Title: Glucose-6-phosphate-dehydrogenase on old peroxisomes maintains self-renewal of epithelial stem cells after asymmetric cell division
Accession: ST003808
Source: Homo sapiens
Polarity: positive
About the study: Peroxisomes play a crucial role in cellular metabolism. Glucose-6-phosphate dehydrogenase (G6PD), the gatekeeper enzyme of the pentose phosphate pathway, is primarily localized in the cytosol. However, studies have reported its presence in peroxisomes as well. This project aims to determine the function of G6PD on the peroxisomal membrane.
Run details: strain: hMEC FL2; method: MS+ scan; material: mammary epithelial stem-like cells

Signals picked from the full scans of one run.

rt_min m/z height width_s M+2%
0.64 564.300 2.6e4 10 -
0.71 520.300 6.5e4 10 -
0.75 476.300 4.1e4 16 -
1.36 452.300 9.7e4 12 -
2.85 529.400 4.3e5 22 -
2.85 530.300 1.3e5 26 -
2.88 528.300 2.6e4 24 -
2.92 531.400 2.7e4 28 -
2.92 486.300 1.1e4 14 -
2.95 551.300 8.4e3 16 -
3.15 531.300 8.9e3 8 -
3.53 529.400 6.4e4 18 -
5.70 422.300 9.1e3 12 -
7.22 436.300 1.1e4 14 -
8.58 404.100 8.2e3 16 -
9.05 425.300 1.0e4 10 -
9.49 678.400 1.7e4 18 -
9.59 704.400 3.5e4 22 -
9.83 408.100 8.6e3 14 -
11.26 717.400 5.2e4 16 -
11.76 533.400 3.6e4 12 -
11.97 674.400 4.9e4 10 -
12.68 610.100 7.4e4 14 -
12.85 663.400 7.4e4 12 -
12.92 681.400 8.8e4 14 -
13.15 552.400 3.2e4 12 -
16.07 432.300 7.0e3 16 -
16.58 648.400 5.0e4 14 -
17.12 816.700 3.3e4 18 -
17.29 815.700 3.6e4 18 -
17.70 404.300 1.3e4 26 -
17.83 680.400 9.3e3 43 -
18.00 406.100 1.0e4 14 -
18.00 403.100 6.8e3 16 -
18.98 402.300 8.6e3 16 -
19.56 416.300 6.7e3 20 -
20.31 680.400 1.2e4 35 -
20.88 680.400 1.2e4 47 -
20.88 446.300 6.4e3 18 -
21.12 820.700 4.0e4 12 -
21.46 829.800 1.4e6 14 26
21.46 828.700 1.4e5 14 -
21.46 871.800 7.6e4 12 -
21.46 834.700 1.7e4 12 -
21.49 848.700 1.9e5 8 -
21.49 874.800 1.7e5 14 -
21.56 900.800 2.4e4 10 -
21.70 824.700 1.0e5 12 -
21.73 850.700 3.4e5 12 -
21.73 851.800 1.6e5 14 -
21.76 876.800 5.5e5 12 -
21.76 902.700 2.9e5 8 -
21.80 903.800 2.0e5 10 -
21.93 852.800 1.3e5 14 -
21.97 878.700 5.2e5 14 -
21.97 904.800 3.5e5 12 -
21.97 879.800 2.4e5 8 -
22.00 930.800 1.1e5 8 -
22.17 906.800 1.3e5 8 -
22.17 932.800 1.1e5 14 -
22.17 880.800 1.1e5 20 -
22.31 908.800 4.5e4 16 -
22.34 934.900 5.5e4 14 -
22.41 960.800 4.2e4 12 -
22.51 989.900 6.5e4 10 -
22.51 988.900 5.4e4 12 -
22.54 963.900 1.8e4 10 -
22.65 680.400 7.1e3 12 -
22.68 990.900 3.1e4 10 -
22.88 450.300 3.4e3 20 -
23.26 408.300 4.3e3 22 -
23.49 414.300 3.7e3 22 -
23.76 406.100 4.7e3 14 -
23.83 430.300 3.6e3 18 -
23.97 450.300 3.6e3 20 -
24.37 680.400 6.4e3 20 -
24.48 450.300 4.1e3 14 -
24.71 430.300 3.9e3 14 -
24.88 681.400 4.4e3 35 -
25.22 408.300 4.1e3 28 -
25.53 430.300 4.1e3 16 -
25.66 681.400 6.2e3 41 -
25.73 420.300 4.2e3 24 -
25.80 400.300 3.3e3 22 -
25.83 680.400 1.0e4 96 -
26.31 450.300 4.8e3 12 -
29.87 406.100 1.1e4 12 -
30.92 408.100 9.4e3 24 -
31.77 488.300 7.3e3 16 -
